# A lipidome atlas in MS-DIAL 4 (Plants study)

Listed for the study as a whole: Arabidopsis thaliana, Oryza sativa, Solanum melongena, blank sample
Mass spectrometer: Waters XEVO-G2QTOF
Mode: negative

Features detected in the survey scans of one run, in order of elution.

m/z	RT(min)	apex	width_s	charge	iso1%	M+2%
299.0045	0.88	2.5e2	1	-	-	-
210.9520	0.88	5.0e2	3	-	-	-
341.0462	0.89	3.6e2	3	-	-	-
101.9344	0.89	3.1e2	5	-	-	-
303.9429	0.90	2.8e2	2	-	-	-
146.9311	0.90	4.3e2	2	-	-	-
256.9550	0.90	4.0e2	4	-	-	-
257.8222	0.91	5.3e2	2	-	-	-
161.8482	0.91	3.6e2	2	-	-	-
137.0087	0.91	3.1e2	3	-	-	-
144.8836	0.91	2.5e2	2	-	-	-
106.0415	0.91	2.9e2	5	-	-	-
160.8417	0.92	3.3e2	7	-	-	-
217.8711	0.92	2.8e2	3	-	-	-
200.8598	0.93	2.8e2	4	-	-	-
261.8938	0.93	2.5e2	1	-	-	-
215.8723	0.93	3.0e2	3	-	-	-
271.9174	0.93	2.8e2	2	-	-	-
127.8733	0.93	2.8e2	2	-	-	-
195.8128	0.94	3.1e2	4	-	-	-
231.9283	0.94	2.8e2	3	-	-	-
187.8604	0.94	2.8e2	2	-	-	-
136.0537	0.94	2.6e2	2	-	-	-
129.9382	0.94	2.6e2	2	-	-	-
322.7164	0.95	5.7e2	2	-	-	-
207.8382	0.95	3.0e2	6	-	-	-
146.9682	0.95	2.4e2	2	-	-	-
146.9382	0.96	4.9e2	2	-	-	-
257.8207	0.96	5.5e2	2	-	-	-
197.8066	0.97	3.3e2	5	-	-	-
124.0537	0.97	2.4e2	4	-	-	-
229.8763	0.97	3.4e2	2	-	-	-
297.8693	0.97	3.4e2	1	-	-	-
255.8245	0.97	7.0e2	3	-	-	-
142.8813	0.97	3.0e2	2	-	-	-
116.9293	0.98	3.7e2	4	-	-	-
265.1477	0.98	3.0e2	3	-	-	-
223.8385	0.98	2.6e2	5	-	-	-
249.9762	0.98	2.5e2	2	-	-	-
221.8433	0.99	7.0e2	3	-	-	-
